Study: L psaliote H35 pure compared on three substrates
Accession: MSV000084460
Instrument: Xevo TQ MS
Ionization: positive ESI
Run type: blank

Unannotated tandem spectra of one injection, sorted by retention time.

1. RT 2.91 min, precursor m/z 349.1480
166.9694/10%
214.9954/11%
222.0083/10%
226.9603/10%
238.8769/13%
239.8751/11%
247.1241/13%
249.0738/10%
264.0728/11%
264.8840/10%
269.0798/10%
269.1352/14%
271.1456/100%
280.1042/13%
285.1249/12%
288.9515/20%
307.0883/11%
308.1843/15%
310.1913/20%
310.9377/11%
312.1794/37%
333.0049/13%

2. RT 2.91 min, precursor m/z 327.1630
89.0601/59%
129.1065/13%
133.0880/41%
172.8631/48%
174.8765/24%
177.1111/18%
195.9185/19%
195.9317/51%
196.9140/12%
197.9220/16%
202.8739/41%
202.9081/26%
215.0922/16%
227.8757/13%
246.8602/100%
247.1135/12%
247.8588/13%
271.1158/13%
271.1456/25%
285.1345/26%
288.1553/23%
309.0831/16%

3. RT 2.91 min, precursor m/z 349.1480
161.0094/33%
176.9462/27%
203.9174/23%
214.8437/24%
222.8435/58%
225.0603/33%
228.0485/33%
232.9028/24%
250.9542/28%
257.9082/38%
268.9259/28%
270.8280/60%
271.1373/49%
271.1604/73%
272.9313/29%
282.1604/65%
288.9377/24%
289.8408/37%
292.1718/47%
293.9777/24%
304.0132/67%
312.1776/100%

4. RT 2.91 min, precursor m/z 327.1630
89.0579/54%
98.9879/54%
133.0860/31%
143.0303/20%
153.0716/20%
170.8617/14%
171.8633/28%
172.8600/31%
177.1170/20%
195.9357/71%
197.9335/22%
202.8716/61%
229.1079/16%
242.8291/20%
244.9697/14%
246.8618/100%
246.9732/31%
247.8921/14%
248.9148/32%
271.9358/17%
285.1271/41%
291.9653/26%

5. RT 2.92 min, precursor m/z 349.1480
138.9656/12%
186.9342/21%
190.0553/17%
194.9724/19%
207.8922/26%
224.9927/13%
228.0427/14%
232.9312/25%
244.9609/15%
244.9795/13%
249.9311/15%
251.0022/15%
264.9347/64%
265.0993/26%
271.1440/45%
275.1051/15%
285.0098/18%
304.1744/23%
310.1556/24%
310.9464/19%
312.1754/100%
312.1947/28%

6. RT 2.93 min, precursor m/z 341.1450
87.0711/89%
98.0332/100%
99.0728/48%
105.9208/52%
143.9611/43%
175.8849/46%
189.0332/53%
211.8329/50%
215.8760/49%
226.8697/50%
251.0778/43%
258.8694/44%
271.1405/56%
274.1873/56%
284.9218/44%
297.1779/44%
301.0776/49%
301.1763/46%
313.2748/68%

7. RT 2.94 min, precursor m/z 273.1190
77.0395/19%
101.0225/22%
137.9671/36%
144.9157/18%
148.1176/14%
169.0421/17%
172.8621/21%
172.9341/24%
186.9072/23%
188.9075/100%
190.9431/89%
193.0086/51%
195.0360/18%
197.9188/17%
206.9205/75%
209.0768/26%
215.9288/25%
225.8489/28%
234.9152/64%
235.9132/15%
241.1127/17%
259.0156/18%

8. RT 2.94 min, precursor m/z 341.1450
89.0587/20%
103.0389/100%
114.9482/57%
133.0800/22%
133.0899/14%
145.0092/23%
155.0003/28%
170.8671/18%
177.0142/20%
211.8807/23%
213.8641/34%
214.8676/22%
216.1249/16%
225.0950/15%
226.9953/18%
254.9410/18%
257.0385/15%
259.8628/22%
259.9525/16%
299.1057/18%
301.0746/16%
302.0858/42%

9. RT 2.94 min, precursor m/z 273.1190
70.0702/22%
105.0321/15%
135.0416/14%
144.9089/13%
144.9232/58%
149.0196/14%
157.9543/18%
172.9298/27%
185.0389/15%
188.9092/63%
190.9454/21%
193.0063/35%
193.9320/22%
194.9613/16%
206.9182/100%
233.0676/14%
234.9185/17%
234.9365/40%
235.0299/20%
255.1725/30%
256.9163/17%
257.0960/17%

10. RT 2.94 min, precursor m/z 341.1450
87.0512/52%
103.0345/63%
159.0632/71%
174.8702/58%
211.9281/75%
212.8900/39%
213.9335/100%
215.8831/92%
218.0301/35%
220.9032/49%
229.9625/38%
249.1092/46%
256.9552/40%
259.9595/58%
261.0665/33%
264.9897/35%
267.0902/65%
280.9603/33%
299.1305/51%
301.0676/39%
322.0319/37%
327.1807/54%

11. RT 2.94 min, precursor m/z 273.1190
105.0311/17%
124.9618/10%
144.9188/10%
148.9123/7%
149.9223/15%
168.9599/11%
184.9700/10%
186.8644/7%
188.9074/100%
189.0171/12%
190.9397/13%
190.9662/17%
192.9951/9%
193.0091/21%
193.9045/12%
193.9253/10%
206.9205/25%
206.9306/8%
233.0029/7%
234.0422/7%
234.9106/12%
260.1819/12%

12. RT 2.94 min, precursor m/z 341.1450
89.0636/29%
100.0805/17%
172.8648/100%
175.0947/25%
218.8361/48%
226.8733/24%
231.8756/29%
241.0091/15%
246.1553/28%
255.0951/19%
258.0161/15%
258.8466/22%
260.9582/32%
261.9341/31%
269.9489/14%
281.8770/20%
283.1663/68%
285.0053/19%
295.1363/14%
300.9092/23%
301.0604/19%
301.1210/15%

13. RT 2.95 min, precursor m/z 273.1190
93.9728/7%
137.9668/8%
138.9651/7%
149.9194/16%
153.8831/8%
174.9182/11%
183.0244/11%
186.9076/9%
188.9061/100%
188.9178/14%
190.9446/14%
191.9285/17%
193.0054/45%
193.9108/18%
193.9303/17%
206.9175/41%
211.0157/9%
215.9254/7%
225.8622/20%
234.9152/18%
235.0139/7%
235.0531/12%

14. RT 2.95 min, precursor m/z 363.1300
124.9105/30%
141.9569/42%
149.8475/38%
166.1191/24%
175.0496/30%
176.8851/60%
183.9764/70%
203.9720/35%
211.8380/47%
227.0886/30%
228.0806/80%
255.9612/34%
258.0547/28%
273.0950/27%
276.8315/33%
305.1570/100%
318.6719/50%
322.1166/25%
331.3613/23%
351.9977/29%
352.0813/39%

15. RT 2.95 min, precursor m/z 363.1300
71.0920/38%
91.0529/34%
111.0869/35%
232.9776/66%
243.0878/34%
250.8405/35%
250.9253/36%
252.9250/38%
263.0196/100%
263.8658/34%
264.9397/55%
266.8938/91%
278.9131/55%
281.1337/73%
284.8693/95%
290.0978/47%
301.8370/47%
318.9511/35%
322.8786/70%
323.9563/45%
326.1913/55%
348.1603/44%

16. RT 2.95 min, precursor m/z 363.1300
88.0179/25%
124.0798/62%
173.0820/22%
213.9313/55%
219.0814/36%
222.9539/40%
238.8960/22%
244.9372/29%
248.8842/100%
258.9080/28%
260.8478/37%
265.8771/36%
266.8912/71%
267.1010/26%
273.9959/43%
278.0013/26%
282.9505/26%
302.9956/38%
305.1422/87%
317.0321/29%
323.1404/32%
326.1937/26%

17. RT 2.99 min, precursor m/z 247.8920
61.9614/5%
79.9901/6%
96.9225/8%
121.1054/7%
123.0820/7%
144.9166/20%
147.0654/9%
160.9085/9%
160.9920/6%
169.9795/6%
171.1938/9%
171.8646/8%
172.0703/8%
188.9074/100%
189.0299/12%
192.9805/5%
206.9177/52%
207.0272/5%
207.9152/5%
209.0015/14%
226.1133/7%
232.9535/5%

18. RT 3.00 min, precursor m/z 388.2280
89.0612/63%
132.0746/7%
133.0874/100%
134.0877/14%
174.9348/8%
177.1115/41%
178.1122/8%
187.9298/7%
256.9681/9%
257.9589/8%
258.9439/9%
263.0042/12%
269.9366/7%
275.8806/10%
276.8732/7%
291.9240/15%
306.8364/7%
310.8608/25%
350.8796/11%
358.7132/24%
371.2278/58%
372.2351/11%

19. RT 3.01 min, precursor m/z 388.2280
89.0607/93%
133.0857/100%
143.9885/8%
177.1110/33%
178.1139/11%
205.8424/10%
258.9484/10%
260.9514/11%
270.8304/9%
283.1738/8%
289.9668/8%
300.9107/9%
301.0605/16%
301.9528/8%
306.8747/8%
327.1852/9%
327.2018/8%
328.8841/9%
328.9045/8%
332.0143/9%
348.8869/8%
371.2277/81%

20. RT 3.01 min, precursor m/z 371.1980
89.0614/47%
91.0683/14%
133.0825/100%
177.1081/15%
238.0639/16%
241.8848/24%
256.9135/17%
266.9986/18%
268.0047/15%
268.9902/9%
269.1748/13%
283.1337/16%
284.9002/9%
284.9964/16%
314.8636/17%
328.0817/28%
329.1510/11%
332.1751/13%
339.0498/10%
355.0703/70%
356.0563/11%
356.0755/30%

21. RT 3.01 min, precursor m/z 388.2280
89.0622/57%
133.0879/100%
140.9853/33%
149.0208/8%
177.1134/11%
186.9884/7%
193.0357/7%
221.1390/18%
253.9391/7%
272.8891/8%
273.8891/7%
279.0433/12%
280.8958/7%
283.1769/8%
288.9296/7%
288.9465/14%
313.1960/8%
349.0690/8%
350.8843/13%
371.2290/74%
372.2322/22%
373.2377/7%

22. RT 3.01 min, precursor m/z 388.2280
89.0609/100%
133.0885/72%
149.0187/9%
177.1132/34%
199.0960/11%
221.1417/18%
224.9327/8%
239.1465/13%
260.8280/10%
262.8557/8%
276.8875/7%
280.8814/14%
288.9566/9%
290.8883/11%
313.0131/11%
327.2103/14%
328.2314/11%
328.9890/7%
331.9008/7%
350.8797/11%
371.2271/57%
372.2344/8%

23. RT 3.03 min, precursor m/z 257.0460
51.0743/29%
55.9845/29%
133.0018/75%
137.9582/28%
147.8512/25%
153.0542/26%
155.0311/44%
168.9476/26%
171.0221/29%
171.0631/36%
172.0340/66%
173.1433/26%
174.9827/25%
181.0435/26%
187.0560/28%
194.0692/26%
197.0419/49%
198.0426/41%
202.0375/51%
215.0621/26%
215.0881/100%
241.0694/65%

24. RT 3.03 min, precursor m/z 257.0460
95.9430/25%
132.9060/36%
133.0014/68%
145.0393/31%
147.0266/27%
169.0445/44%
171.0228/32%
171.0472/75%
174.9655/24%
177.9661/25%
181.0895/29%
181.9548/46%
197.0384/62%
199.0197/100%
199.0340/28%
202.9160/22%
215.0499/40%
215.0625/47%
215.0899/62%
218.0240/24%
241.0708/29%
242.1190/29%

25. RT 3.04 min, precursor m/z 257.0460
132.9344/20%
133.0033/100%
153.0215/20%
153.0487/75%
154.9336/18%
168.9446/64%
169.0010/21%
169.0510/46%
171.0554/45%
171.0648/21%
173.9623/21%
175.9846/17%
189.0707/18%
197.0369/44%
199.0128/25%
215.0156/19%
215.0502/54%
215.0764/20%
215.0918/27%
217.9590/17%
219.0574/60%
240.0918/22%

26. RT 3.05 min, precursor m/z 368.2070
142.9730/11%
220.8578/8%
226.1254/7%
226.9428/13%
237.1409/12%
242.8466/9%
252.0537/16%
258.9895/7%
259.0513/10%
280.9804/9%
282.9247/13%
285.1587/19%
292.8841/7%
312.9962/10%
322.9707/7%
326.9848/8%
327.0763/100%
327.1322/8%
328.0833/13%
331.0395/31%
352.9864/7%
355.0698/22%

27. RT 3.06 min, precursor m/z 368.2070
163.1490/9%
177.1645/11%
188.8987/14%
214.8359/9%
243.9056/10%
243.9228/9%
255.0886/10%
255.1130/9%
257.8857/11%
264.8852/10%
265.8683/18%
269.8847/10%
280.9807/17%
285.1651/16%
298.9888/12%
312.9339/9%
327.0647/51%
327.0814/100%
327.1930/15%
328.0783/67%
330.1926/9%
331.0182/10%

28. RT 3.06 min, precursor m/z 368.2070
159.0372/8%
196.1764/10%
200.0090/7%
237.0094/11%
238.8088/7%
255.9430/14%
266.8763/24%
267.1219/7%
268.0037/8%
270.9393/7%
280.9813/13%
292.9126/7%
292.9335/13%
293.8838/7%
308.9890/15%
313.1359/8%
326.1997/16%
326.9632/9%
327.0790/100%
328.0797/18%
328.0932/24%
328.1603/11%

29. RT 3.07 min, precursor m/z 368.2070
164.1079/5%
178.8867/5%
206.9304/5%
229.1028/5%
229.1841/10%
236.9958/5%
237.0176/11%
249.0731/6%
260.9419/4%
266.8785/8%
267.0016/10%
270.8877/4%
280.9863/8%
281.0726/7%
284.9970/5%
285.1597/4%
298.9957/5%
326.1698/5%
326.2021/8%
327.0772/100%
328.0829/10%
352.1920/7%

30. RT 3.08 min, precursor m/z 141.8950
60.9881/16%
102.0137/100%
102.9535/4%
103.0164/6%
103.9566/13%

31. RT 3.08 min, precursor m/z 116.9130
58.0643/100%

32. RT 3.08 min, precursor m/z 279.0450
166.1664/5%
193.9324/6%
201.0465/100%
202.0519/13%
213.8867/6%
220.0630/6%
239.8966/5%
240.0378/6%

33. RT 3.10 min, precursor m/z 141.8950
60.9853/16%
102.0129/100%
103.9573/10%
120.0273/4%

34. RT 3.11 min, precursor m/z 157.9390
103.0038/67%
118.0314/86%
121.0132/81%
129.0774/64%
141.0747/86%
146.0752/100%

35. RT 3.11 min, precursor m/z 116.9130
78.0424/100%

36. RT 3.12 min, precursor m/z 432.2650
89.0610/31%
134.0884/17%
163.9994/16%
166.1637/14%
189.0338/26%
259.9619/15%
276.9048/16%
305.8214/15%
306.8409/14%
311.1699/31%
318.8514/15%
323.3088/17%
326.8700/15%
331.9167/35%
337.9165/13%
350.8789/13%
353.2101/13%
359.8965/13%
376.9049/26%
393.2965/100%
394.2953/41%
415.2573/24%

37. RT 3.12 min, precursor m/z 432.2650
89.0610/60%
130.9451/40%
133.0885/27%
177.1152/26%
245.9507/27%
272.0180/28%
273.8981/22%
288.8359/26%
294.9024/30%
296.3234/24%
297.3436/22%
305.8416/44%
312.8795/36%
329.8434/49%
334.8402/26%
337.9197/26%
350.8390/25%
373.1882/26%
393.2829/40%
393.3014/100%
415.2579/22%
416.2622/24%

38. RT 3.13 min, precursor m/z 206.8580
82.0188/31%
96.9623/32%
109.9639/15%
120.9079/42%
122.9617/13%
128.9493/32%
135.0492/22%
138.9600/32%
148.9493/20%
149.0192/19%
150.9665/21%
155.0881/20%
156.9746/45%
162.0637/16%
166.9595/100%
167.0074/19%
167.9382/14%
168.9568/47%
169.0439/62%
170.1155/50%
170.1782/26%
187.0478/22%

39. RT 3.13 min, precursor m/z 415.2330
121.1045/24%
137.9719/15%
157.8761/21%
159.0637/15%
236.8423/32%
258.9471/12%
260.8274/82%
282.0598/12%
290.8432/33%
305.1736/19%
322.7797/16%
332.8393/13%
334.8365/100%
334.8927/20%
336.8319/17%
338.9298/27%
355.1467/12%
356.1466/13%
356.9378/18%
373.0436/22%
374.0330/58%
375.2166/14%

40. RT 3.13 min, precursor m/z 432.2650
115.0758/14%
189.0327/17%
208.8396/13%
209.1185/27%
248.9035/14%
272.9633/15%
276.8748/29%
279.0743/14%
279.8499/19%
281.0695/19%
281.1710/15%
282.9218/22%
286.9591/17%
311.1611/26%
332.7948/13%
351.8420/16%
352.1819/13%
356.9055/17%
374.8776/15%
393.3018/100%
394.2939/45%
395.8962/15%

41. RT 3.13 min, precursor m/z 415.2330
133.0895/30%
133.9780/55%
189.8622/52%
202.1052/20%
259.1164/24%
260.8451/26%
271.0553/17%
277.9929/37%
308.9348/23%
317.0161/27%
319.8564/17%
331.0505/27%
332.3874/20%
332.8355/39%
332.9801/17%
333.9117/26%
334.8311/100%
338.9379/19%
344.3993/17%
358.9571/38%
359.0048/20%
365.3339/25%

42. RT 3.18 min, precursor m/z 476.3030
89.0608/56%
117.0974/11%
133.0906/100%
134.0929/11%
175.0990/11%
177.1088/17%
218.9560/10%
236.9991/11%
283.1766/12%
293.8982/10%
318.9045/13%
332.3856/12%
347.8423/27%
350.8409/12%
362.7978/11%
362.9041/11%
390.9287/12%
395.1136/12%
415.2499/21%
420.0346/11%
435.8598/12%
459.2841/69%

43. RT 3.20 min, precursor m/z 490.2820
87.0434/17%
89.0617/68%
103.0402/100%
131.0730/20%
133.0833/41%
133.0936/22%
135.0863/13%
163.0873/16%
175.0976/17%
177.1134/13%
221.1412/22%
279.1477/12%
306.7495/13%
347.8388/14%
360.7700/15%
366.8665/13%
372.8545/13%
379.2829/16%
380.8902/20%
386.9206/20%
389.9823/14%
473.2559/57%

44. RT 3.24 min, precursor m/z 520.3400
87.0462/23%
89.0619/86%
96.0515/12%
133.0854/100%
177.1130/32%
189.1408/16%
201.0915/13%
213.8238/10%
216.2489/13%
221.1357/13%
221.7888/24%
233.1457/12%
281.0530/18%
285.8538/13%
290.3003/11%
392.7395/10%
412.3890/15%
416.1559/19%
469.8451/11%
503.0817/11%
503.3058/93%
504.3141/29%

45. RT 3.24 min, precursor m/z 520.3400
89.0594/100%
133.0873/27%
177.1026/34%
177.1135/30%
221.1424/11%
265.1593/11%
267.8935/9%
318.7993/25%
352.7358/13%
363.0319/22%
376.3418/18%
385.9729/25%
407.0623/10%
430.1071/18%
432.9478/10%
434.9085/10%
439.0549/13%
439.3351/21%
478.9246/50%
503.3042/90%
504.3009/19%
507.0085/12%

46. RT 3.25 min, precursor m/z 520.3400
89.0604/33%
105.0303/16%
117.0904/16%
133.0857/100%
177.1129/22%
280.0997/23%
310.1932/16%
320.0609/63%
330.8824/30%
331.8315/58%
363.1405/14%
386.8983/18%
398.8287/15%
399.8244/35%
402.0806/14%
424.9313/26%
425.1729/17%
447.0352/32%
455.3289/21%
476.8784/32%
503.3153/43%
506.1441/17%

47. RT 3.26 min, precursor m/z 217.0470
55.9379/19%
96.9604/100%
98.9634/18%
115.0305/13%
128.9506/47%
132.9643/11%
133.9248/28%
135.9897/13%
137.9912/49%
144.0597/12%
147.0852/12%
153.0008/12%
155.0711/38%
158.0350/15%
158.9144/27%
160.0048/11%
175.0244/20%
177.0430/24%
177.0820/14%
178.0145/12%
184.0297/14%
199.0273/13%

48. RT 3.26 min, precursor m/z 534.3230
87.0470/16%
89.0615/100%
103.0421/94%
103.0787/11%
119.0689/11%
131.0709/20%
133.0837/49%
147.0666/23%
177.1123/45%
207.1247/11%
363.7708/29%
405.4055/19%
413.8089/14%
422.3003/12%
425.0355/12%
428.7656/18%
447.7681/15%
453.1508/13%
460.2701/16%
460.3368/11%
517.2917/65%
519.2841/13%

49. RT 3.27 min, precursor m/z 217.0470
92.9006/29%
94.9677/57%
96.9550/32%
96.9625/100%
111.0434/13%
123.0876/23%
130.0083/33%
131.0276/17%
132.9807/31%
133.9257/73%
137.9888/40%
141.0079/17%
155.0674/41%
158.0938/13%
159.0168/14%
159.0284/13%
174.9664/13%
176.1733/17%
178.0145/30%
178.0618/13%
179.1167/19%
202.0513/31%

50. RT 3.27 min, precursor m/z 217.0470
92.0507/18%
92.8962/10%
95.0787/21%
96.9613/100%
102.0137/10%
105.0338/11%
108.9896/9%
133.0266/10%
133.9276/61%
136.0294/16%
137.9639/14%
137.9875/30%
138.9616/14%
138.9925/9%
141.0095/14%
146.1019/11%
151.9454/8%
178.0117/34%
196.0195/10%
198.9901/9%
201.0436/25%
203.1121/15%

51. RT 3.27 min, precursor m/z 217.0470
92.9014/21%
94.9616/7%
96.9619/100%
100.9361/6%
114.9683/7%
116.0393/6%
128.9520/10%
131.0024/10%
131.0250/5%
133.0540/8%
133.9284/32%
137.9784/8%
137.9890/45%
155.0710/10%
156.9599/7%
169.9789/6%
175.0518/10%
175.1035/8%
176.0105/11%
178.0046/6%
183.9217/7%
202.0178/23%

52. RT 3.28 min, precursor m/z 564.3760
87.0428/17%
89.0607/83%
90.0629/8%
133.0858/100%
134.0878/8%
177.1112/37%
179.1349/7%
221.1328/10%
326.8647/11%
327.2101/6%
340.0083/13%
353.2111/6%
419.8949/7%
441.7889/7%
444.4664/6%
457.7594/7%
459.2836/9%
499.4489/8%
503.3149/7%
505.3261/16%
547.3320/89%
548.3272/30%

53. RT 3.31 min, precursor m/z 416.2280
67.9898/59%
79.1018/44%
82.0022/30%
89.0616/56%
113.9950/31%
118.0009/100%
129.8809/52%
130.9018/33%
144.0027/45%
154.8209/38%
223.0354/51%
227.7487/33%
276.1587/44%
285.2743/46%
285.9709/33%
291.9881/43%
308.9420/46%
334.8322/61%
335.8398/36%
336.8468/85%
344.1836/35%
358.9035/34%

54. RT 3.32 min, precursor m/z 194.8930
50.9696/5%
63.0020/5%
72.9370/11%
72.9879/8%
78.9993/10%
95.0762/5%
106.9922/44%
111.9693/8%
113.9634/62%
116.9773/100%
119.0634/8%
135.0399/6%
148.8614/5%
153.0885/6%
157.0257/5%
158.0028/31%
182.1104/6%

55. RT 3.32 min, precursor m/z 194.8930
72.9372/16%
72.9859/7%
78.9995/11%
101.0263/3%
106.9909/45%
107.0482/4%
111.9723/7%
113.0546/7%
113.9644/41%
114.9628/4%
114.9707/5%
116.9769/100%
135.0478/9%
155.0248/7%
158.0040/48%

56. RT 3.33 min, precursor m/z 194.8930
67.9437/4%
72.9388/32%
72.9871/9%
84.0840/5%
88.9818/5%
106.9921/62%
110.9755/5%
111.9676/5%
113.9653/100%
114.9712/17%
116.9763/94%
124.9662/4%
135.0419/19%
155.0282/18%
155.9746/3%
156.9997/4%
157.0418/8%
157.9993/39%
158.0107/7%
168.1227/5%
173.0331/6%
178.0413/5%

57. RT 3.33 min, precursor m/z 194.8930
63.0030/11%
72.9381/19%
72.9857/19%
78.9947/10%
106.9909/32%
107.0103/7%
111.9767/3%
113.9652/94%
115.0287/15%
115.9562/3%
115.9782/3%
116.9762/100%
128.0312/18%
129.0146/4%
135.0505/7%
138.9691/3%
145.9731/6%
152.9681/16%
155.0271/7%
156.9710/7%
158.0015/50%

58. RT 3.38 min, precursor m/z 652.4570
87.0455/38%
89.0609/77%
117.0922/11%
133.0860/100%
177.1086/61%
178.1127/11%
221.1424/17%
353.7341/38%
441.8838/14%
465.0278/28%
466.9461/19%
468.7665/20%
475.5086/12%
475.7630/13%
502.9188/12%
505.3008/11%
521.9288/13%
528.8018/23%
591.3680/13%
617.2910/11%
635.3867/76%
636.3942/18%

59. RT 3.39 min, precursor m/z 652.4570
87.0463/26%
89.0590/58%
89.0657/29%
90.0663/8%
133.0871/100%
134.0946/7%
177.1098/34%
178.1153/7%
263.1554/10%
362.7910/9%
412.9697/14%
417.8528/12%
446.8106/7%
454.9152/7%
488.5191/8%
494.8318/10%
497.4329/6%
547.9981/8%
552.1134/8%
635.3914/52%
636.3871/17%
637.3784/6%

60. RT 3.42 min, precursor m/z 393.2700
87.0499/53%
116.9752/31%
194.9653/40%
194.9775/44%
222.1311/37%
259.8319/27%
264.9624/29%
268.1096/25%
273.7777/29%
294.8775/41%
310.8802/37%
312.8716/32%
313.0929/25%
313.1944/41%
314.9312/28%
319.0797/59%
321.1868/25%
352.1937/100%
354.2640/27%
355.2219/31%
375.1968/28%
376.9353/47%

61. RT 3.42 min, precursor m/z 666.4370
87.0434/68%
89.0621/61%
103.0404/100%
133.0889/38%
177.1132/12%
207.1139/15%
235.1194/30%
275.0115/44%
285.8279/12%
343.1205/14%
364.9621/11%
389.9048/11%
402.8412/16%
442.8756/13%
468.9766/17%
531.0313/12%
585.0617/12%
609.5244/25%
615.7653/14%
631.3496/13%
649.3566/67%
650.3828/15%

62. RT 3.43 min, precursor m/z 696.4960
63.0209/38%
64.0156/11%
87.0438/19%
89.0614/100%
113.0615/12%
117.8911/14%
121.0992/22%
133.0896/54%
177.1095/17%
177.1185/18%
193.9366/15%
254.1027/22%
289.1238/29%
296.9171/21%
332.3257/13%
422.3644/14%
434.9224/14%
497.7759/11%
555.8995/13%
635.3914/12%
638.0745/11%
679.4048/47%

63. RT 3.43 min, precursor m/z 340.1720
156.8928/33%
165.0123/34%
202.9583/39%
213.8593/46%
214.8788/41%
215.8853/36%
217.8930/41%
222.9251/89%
235.1128/47%
242.9486/37%
247.0405/70%
255.0408/33%
257.0538/48%
257.1342/55%
259.8699/78%
260.8654/48%
260.9515/50%
268.1826/47%
296.0077/49%
299.1377/100%
299.9083/57%
328.1441/40%
